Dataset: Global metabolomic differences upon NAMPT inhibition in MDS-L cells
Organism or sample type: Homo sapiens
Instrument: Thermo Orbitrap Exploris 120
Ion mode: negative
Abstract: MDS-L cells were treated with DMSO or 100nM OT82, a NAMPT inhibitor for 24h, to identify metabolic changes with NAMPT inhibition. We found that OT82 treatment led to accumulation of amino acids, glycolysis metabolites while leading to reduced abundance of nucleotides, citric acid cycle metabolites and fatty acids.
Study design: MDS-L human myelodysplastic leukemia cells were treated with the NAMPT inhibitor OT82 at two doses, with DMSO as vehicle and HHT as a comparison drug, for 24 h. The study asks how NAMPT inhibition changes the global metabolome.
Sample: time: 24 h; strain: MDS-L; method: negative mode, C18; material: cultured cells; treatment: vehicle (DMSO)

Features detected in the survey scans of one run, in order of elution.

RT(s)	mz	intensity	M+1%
215	508.274	5.6e4	-
215	677.449	3.8e4	-
215	257.067	3.5e4	-
215	137.024	3.3e4	-
215	299.114	3.2e4	-
216	202.958	5.0e4	-
216	199.170	2.9e4	-
216	329.161	2.9e4	-
216	99.045	4.8e4	-
216	317.124	4.2e4	-
216	227.129	3.1e4	-
216	307.096	4.0e4	-
217	155.866	7.8e4	-
217	221.067	3.8e4	-
217	171.048	3.7e4	-
217	443.242	9.5e4	-
217	451.362	6.9e4	-
217	303.109	4.6e4	-
217	156.912	3.2e4	-
217	486.226	2.8e4	-
217	116.942	8.8e4	-
217	116.972	7.2e4	-
217	218.858	7.1e4	-
217	116.963	6.1e4	-
217	124.002	5.2e4	-
217	243.124	5.0e4	-
217	217.108	4.8e4	-
217	177.913	4.0e4	-
217	289.093	3.9e4	-
217	189.077	3.2e4	-
217	857.518	3.1e4	-
217	96.009	3.1e4	-
217	218.852	2.4e5	-
217	129.019	1.2e5	-
217	185.082	1.0e5	-
217	567.190	7.2e4	-
217	116.964	5.9e4	-
217	116.893	5.9e4	-
217	513.355	5.0e4	-
217	138.890	4.6e4	-
217	227.015	3.6e4	-
217	840.576	3.5e4	-
217	810.529	3.1e4	-
217	339.761	2.8e4	-
218	834.524	6.3e4	-
218	120.931	5.3e4	-
218	116.950	5.2e4	-
218	285.098	3.8e4	-
218	369.258	3.0e4	-
218	395.293	2.9e4	-
218	137.892	1.4e5	-
218	116.904	5.2e4	-
218	276.054	4.8e4	-
218	210.044	3.1e4	-
218	187.025	3.0e4	-
218	153.869	1.4e5	-
218	171.832	6.5e4	-
218	807.503	4.0e4	-
218	423.182	1.8e5	19
218	351.252	1.1e5	-
218	234.820	1.1e5	-
218	116.952	4.9e4	-
218	383.190	4.4e4	-
218	119.035	4.2e4	-
218	83.050	4.0e4	-
218	731.436	3.1e4	-
219	445.372	2.8e5	25
219	159.942	2.5e5	-
219	136.863	2.3e5	-
219	132.900	2.3e5	-
219	567.536	2.0e5	40
219	277.051	1.8e5	-
219	319.241	1.4e5	-
219	589.469	9.7e4	39
219	341.223	9.1e4	-
219	345.883	8.9e4	-
219	343.886	8.5e4	-
219	429.213	7.8e4	-
219	100.926	7.4e4	-
219	617.482	4.7e4	-
219	347.094	4.3e4	-
219	286.987	3.8e4	-
219	166.023	3.8e4	-
219	321.238	3.6e4	-
219	101.934	3.1e4	-
219	757.657	1.3e5	74
219	119.933	1.2e5	-
219	523.349	1.0e5	35
219	329.270	1.0e5	-
219	116.972	9.7e4	-
219	670.300	7.5e4	-
219	343.220	5.4e4	-
219	113.061	4.1e4	-
219	259.865	3.4e4	-
219	299.150	2.9e4	-
219	589.518	9.9e4	47
219	171.832	3.8e4	-
219	888.570	3.7e4	-
219	653.459	3.2e4	-
219	243.160	3.0e4	-
